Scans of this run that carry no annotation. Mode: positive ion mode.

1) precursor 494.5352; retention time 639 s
187.0528 <69>, 227.0314 <67>, 228.2324 <62>, 242.2502 <110>, 254.2829 <110>, 256.2666 <75>, 269.2475 <98>, 270.3083 <72>, 272.2957 <103>, 453.3512 <63>, 478.5382 <115>, 492.3748 <65>, 492.5557 <69>, 494.5343 <999>

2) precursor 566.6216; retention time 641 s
264.2671 <335>, 267.2868 <203>, 268.3048 <212>, 282.2733 <280>, 282.3167 <999>, 283.3164 <243>, 284.2923 <440>, 285.3031 <181>, 286.3094 <278>, 478.5347 <221>, 510.5675 <309>, 520.5869 <351>, 564.5154 <950>, 564.6038 <650>

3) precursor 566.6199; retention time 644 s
240.2605 <175>, 264.2672 <410>, 282.2791 <379>, 282.3139 <419>, 284.2941 <610>, 285.2916 <191>, 286.3034 <261>, 520.5752 <288>, 522.5613 <204>, 563.5409 <175>, 564.4495 <219>, 564.5155 <999>, 564.6076 <536>, 564.6758 <238>

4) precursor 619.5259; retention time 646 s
307.3110 <196>, 494.5717 <331>, 497.4738 <226>, 510.5714 <194>, 557.4860 <371>, 558.4558 <201>, 559.4645 <243>, 559.5087 <355>, 560.4820 <222>, 617.4780 <479>, 617.5198 <231>, 617.5626 <299>, 617.6052 <177>, 619.5261 <999>

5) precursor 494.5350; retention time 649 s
97.1015 <72>, 125.0619 <71>, 133.1236 <64>, 158.1513 <70>, 187.0369 <71>, 226.2510 <108>, 254.2860 <104>, 256.2668 <102>, 268.2971 <112>, 282.3126 <94>, 403.3153 <70>, 455.4951 <78>, 492.5587 <81>, 494.5333 <999>

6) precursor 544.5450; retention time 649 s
97.0995 <111>, 122.0810 <142>, 124.0892 <130>, 187.1158 <119>, 271.2820 <149>, 283.2643 <999>, 284.2683 <159>, 318.2093 <144>, 330.1374 <124>, 383.3260 <126>, 503.4557 <153>, 542.5732 <203>, 542.6265 <122>, 544.5497 <276>

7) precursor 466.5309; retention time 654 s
121.1022 <36>, 212.2403 <40>, 240.2706 <56>, 244.2593 <78>, 254.2860 <119>, 269.3019 <37>, 272.2924 <86>, 424.4447 <47>, 425.4500 <38>, 450.4985 <130>, 451.5136 <40>, 464.2681 <38>, 464.5185 <74>, 466.5320 <999>

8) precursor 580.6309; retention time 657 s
252.2681 <162>, 254.2861 <727>, 255.2875 <177>, 264.2700 <999>, 268.2975 <235>, 282.2779 <268>, 282.3128 <527>, 283.3199 <199>, 492.5515 <330>, 493.5568 <160>, 520.5074 <175>, 520.5823 <155>, 522.5918 <157>, 578.6779 <188>

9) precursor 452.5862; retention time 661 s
136.0650 <407>, 177.1369 <407>, 187.0642 <345>, 202.2434 <407>, 219.2374 <513>, 226.2865 <239>, 230.1307 <477>, 230.2812 <999>, 242.2830 <371>, 254.3216 <804>, 258.2412 <274>, 324.3489 <354>, 437.8083 <212>

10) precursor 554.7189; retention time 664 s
48.9114 <120>, 137.1710 <84>, 167.0558 <107>, 167.9203 <92>, 189.2197 <74>, 281.0499 <82>, 283.3459 <172>, 372.4529 <78>, 476.2334 <80>, 492.6917 <95>, 551.7943 <112>, 552.7744 <135>, 552.8077 <107>, 554.7161 <999>

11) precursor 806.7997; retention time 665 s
140.1227 <314>, 142.1445 <281>, 143.1234 <342>, 144.1557 <999>, 145.1202 <184>, 147.1414 <178>, 148.1322 <211>, 156.1273 <178>, 179.2046 <195>, 184.1225 <273>, 510.7101 <211>, 561.6995 <253>, 607.5928 <189>, 803.8503 <198>

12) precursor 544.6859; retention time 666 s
95.1092 <112>, 109.1252 <110>, 124.1220 <118>, 124.8651 <106>, 200.1678 <126>, 283.3383 <999>, 284.3400 <314>, 285.3415 <112>, 420.4373 <116>, 521.7198 <108>, 530.6442 <120>, 542.6466 <159>, 542.7032 <198>, 544.6925 <387>

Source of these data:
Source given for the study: Pseudomonas aeruginosa group
Mass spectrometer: maXis
Study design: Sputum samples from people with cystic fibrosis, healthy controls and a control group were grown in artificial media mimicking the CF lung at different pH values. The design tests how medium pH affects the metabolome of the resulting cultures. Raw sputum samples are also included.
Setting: pH 6.5
Health: cystic fibrosis
Material: sputum culture in artificial CF medium
Dataset: WinCF pH Experiments
